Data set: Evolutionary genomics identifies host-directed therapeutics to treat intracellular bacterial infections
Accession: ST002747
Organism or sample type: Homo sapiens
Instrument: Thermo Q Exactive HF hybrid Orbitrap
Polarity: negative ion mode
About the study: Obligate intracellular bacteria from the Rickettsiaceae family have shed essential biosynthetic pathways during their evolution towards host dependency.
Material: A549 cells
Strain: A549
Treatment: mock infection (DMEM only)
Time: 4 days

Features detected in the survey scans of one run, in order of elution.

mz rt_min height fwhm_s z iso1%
832.610 6.53 3.4e7 6 1 51
846.625 6.55 5.3e7 6 1 52
829.610 6.56 5.5e6 6 1 42
738.546 6.56 4.2e6 6 1 51
625.506 6.58 2.3e6 11 1 37
768.556 6.59 5.6e7 6 1 49
582.548 6.59 1.2e7 4 1 44
794.572 6.59 3.4e6 14 1 51
565.532 6.59 3.3e6 4 1 41
568.532 6.60 7.7e6 4 1 40
844.608 6.64 1.0e7 4 1 50
870.625 6.64 7.5e6 5 1 56
802.577 6.64 2.9e6 4 1 62
842.630 6.64 2.3e6 4 1 52
872.640 6.65 1.1e7 8 1 52
718.541 6.65 9.7e6 4 1 45
858.624 6.65 6.4e6 9 1 58
741.322 6.65 4.6e6 4 1 34
856.645 6.65 4.0e6 4 1 50
738.347 6.65 2.9e6 4 1 36
701.537 6.65 2.2e6 4 - -
776.561 6.66 1.8e7 4 1 49
627.533 6.66 5.9e6 4 1 41
651.522 6.66 4.7e6 9 1 43
624.558 6.67 4.0e6 5 1 44
869.679 6.67 3.0e6 6 1 53
610.543 6.67 2.5e6 5 1 43
714.546 6.70 2.6e6 12 1 46
752.561 6.70 2.0e7 8 1 49
744.557 6.72 1.1e8 6 1 48
1490.117 6.72 3.9e6 5 1 99
637.506 6.73 2.6e6 9 - -
794.572 6.78 2.6e6 6 1 53
857.680 6.78 2.4e6 5 1 58
770.572 6.80 1.1e7 11 1 48
820.588 6.80 3.3e6 6 1 51
842.631 6.82 2.1e6 5 1 44
692.341 6.83 2.6e7 5 1 35
856.646 6.83 3.2e6 6 1 45
830.630 6.84 1.2e7 5 1 52
816.614 6.84 7.6e6 5 1 49
755.577 6.84 2.1e6 9 1 35
806.630 6.89 1.0e7 6 1 47
778.577 6.89 7.3e6 12 1 52
792.614 6.89 6.7e6 6 1 49
752.562 6.90 4.7e7 6 1 49
609.559 6.91 5.8e6 5 1 44
623.574 6.92 7.1e6 5 1 41
626.549 6.92 4.2e6 5 1 40
529.463 6.93 6.5e6 5 1 39
832.646 6.96 1.4e7 7 1 54
818.630 6.96 9.5e6 7 1 52
702.546 6.99 1.9e6 5 - -
858.661 7.03 2.9e6 3 1 54
844.646 7.05 2.0e6 7 1 49
728.562 7.05 4.7e7 7 1 46
796.588 7.06 5.7e6 6 1 52
778.577 7.08 4.1e6 6 1 55
871.693 7.11 5.1e7 6 1 57
857.678 7.11 3.4e7 6 1 54
854.678 7.11 3.5e6 6 1 54
797.651 7.11 2.5e6 5 - -
677.537 7.11 2.3e6 5 1 45
845.678 7.14 1.5e7 5 1 56
831.662 7.14 1.0e7 5 1 47
529.463 7.15 7.8e7 5 1 38
754.577 7.16 1.0e7 8 1 48
875.658 7.18 2.7e6 7 1 31
897.709 7.18 2.1e6 7 1 61
860.640 7.19 3.7e6 11 - -
423.421 7.20 6.0e6 5 1 31
874.656 7.21 5.1e6 7 - -
900.672 7.22 4.5e6 11 - -
861.642 7.22 4.0e6 9 1 39
798.647 7.22 2.2e6 6 1 52
844.653 7.22 2.2e6 6 - -
886.655 7.24 2.7e6 9 - -
872.641 7.25 4.7e6 6 1 55
901.675 7.25 2.3e6 11 1 30
756.591 7.26 2.4e6 7 1 44
706.528 7.28 2.8e6 5 1 47
636.522 7.28 2.0e6 6 1 43
629.493 7.28 1.9e6 5 1 47
703.553 7.29 9.1e6 6 1 52
653.538 7.29 6.7e6 7 1 44
689.537 7.29 6.2e6 5 1 48
639.522 7.29 3.4e6 7 1 44
686.538 7.29 3.4e6 5 1 55
656.512 7.29 2.1e6 6 1 48
679.509 7.29 1.9e6 4 1 42
887.659 7.30 5.9e6 5 1 51
723.591 7.30 2.5e6 5 1 47
870.667 7.31 3.2e6 5 - -
697.575 7.31 1.8e6 5 1 48
746.572 7.31 2.0e6 5 1 45
884.685 7.33 9.4e6 6 1 55
824.662 7.33 2.7e6 6 - -
679.553 7.34 1.3e7 5 1 45
665.538 7.34 7.2e6 4 1 44
766.379 7.34 6.2e6 4 1 34
662.538 7.34 3.4e6 5 1 47
752.363 7.34 2.1e6 4 - -
682.530 7.34 2.0e6 7 1 47
871.662 7.35 8.2e6 5 1 39
860.696 7.35 3.3e6 5 1 28
926.688 7.35 2.6e6 8 - -
868.690 7.36 1.7e7 5 1 56
780.593 7.36 1.7e7 4 1 50
769.353 7.36 1.3e7 4 1 36
873.709 7.36 9.2e6 5 1 54
772.588 7.36 8.5e6 5 1 51
854.675 7.36 7.4e6 5 1 52
844.646 7.36 4.0e6 5 - -
847.693 7.36 3.8e6 4 1 51
833.678 7.36 2.4e6 4 1 53
664.590 7.36 1.9e6 4 1 42
678.606 7.37 3.1e6 4 1 47
842.675 7.37 5.8e6 6 1 51
848.619 7.37 4.3e6 7 1 59
681.582 7.37 4.0e6 12 1 52
655.565 7.37 3.4e6 5 1 46
828.659 7.37 2.2e6 5 1 50
652.590 7.37 1.9e6 4 1 53
798.604 7.38 8.8e6 11 - -
845.648 7.38 5.0e6 5 1 61
871.698 7.42 4.9e6 6 - -
799.607 7.43 4.6e6 11 - -
822.604 7.43 3.2e6 6 1 52
885.710 7.43 3.2e6 5 1 60
680.579 7.45 2.8e6 5 - -
707.596 7.46 1.4e7 6 1 46
704.621 7.46 7.9e6 5 1 48
690.606 7.46 5.3e6 5 1 48
527.448 7.47 1.1e7 5 1 37
859.694 7.47 1.0e7 6 1 56
824.619 7.47 2.1e6 15 1 50
845.680 7.47 6.9e6 5 1 51
884.683 7.50 2.2e6 6 - -
720.373 7.52 2.3e7 5 1 36
875.655 7.53 1.9e6 4 1 69
858.667 7.54 3.1e6 7 1 45
780.595 7.56 1.8e6 6 1 56
872.685 7.56 8.3e6 6 1 50
812.663 7.56 2.3e6 5 1 58
889.704 7.58 7.7e6 6 1 56
875.692 7.58 4.1e6 5 1 51
704.621 7.60 4.7e6 5 1 49
846.661 7.61 4.6e6 6 1 54
690.606 7.61 3.1e6 5 1 46
1194.811 7.61 2.6e6 6 1 68
707.596 7.62 1.0e7 6 1 46
860.677 7.62 6.3e6 7 1 52
654.581 7.62 2.4e6 6 1 42
680.579 7.62 2.1e6 5 - -
705.569 7.62 2.1e6 6 1 50
681.581 7.63 2.3e6 6 1 51
886.693 7.64 1.9e6 7 1 52
727.620 7.67 2.1e6 6 - -
756.593 7.70 1.4e7 6 1 49
725.607 7.70 7.5e6 4 1 46
695.596 7.70 4.4e6 5 - -
698.587 7.71 2.3e6 5 - -
692.621 7.71 1.8e6 6 1 53
699.591 7.71 6.7e6 4 1 48
672.572 7.71 2.1e6 4 1 51
782.608 7.73 4.2e6 9 1 54
696.617 7.74 3.2e6 4 1 49
899.725 7.75 7.8e6 6 1 58
885.709 7.75 5.7e6 6 - -
636.594 7.75 2.2e6 5 1 41
682.600 7.75 2.0e6 5 1 51
856.692 7.76 4.6e6 8 1 53
873.708 7.79 6.7e7 6 1 56
859.693 7.79 4.5e7 6 1 57
688.554 7.79 5.6e6 5 1 46
955.714 7.79 2.2e6 8 1 50
705.569 7.79 1.6e7 5 1 48
691.553 7.79 1.2e7 5 1 46
799.663 7.79 2.9e6 6 1 49
941.697 7.80 2.2e6 8 - -
708.616 7.81 4.2e6 5 1 53
722.632 7.84 6.8e6 6 1 49
928.703 7.84 4.7e6 9 1 60
662.610 7.84 4.1e6 6 1 48
914.687 7.84 3.1e6 9 - -
746.643 7.84 1.9e6 4 1 37
725.606 7.85 7.0e6 4 1 48
902.689 7.85 2.3e6 12 - -
910.712 7.86 3.0e6 5 1 54
915.691 7.87 3.0e6 7 1 42
886.701 7.88 4.7e7 6 1 55
872.685 7.88 1.8e7 6 1 57
826.678 7.88 1.5e7 6 1 51
889.674 7.89 2.6e7 4 1 54
968.704 7.89 3.2e6 6 1 61
862.657 7.90 8.0e6 5 1 48
681.569 7.95 2.4e6 7 1 37
725.606 7.96 8.2e6 5 1 50
698.587 7.97 2.8e6 5 1 48
451.452 7.98 4.6e6 5 1 30
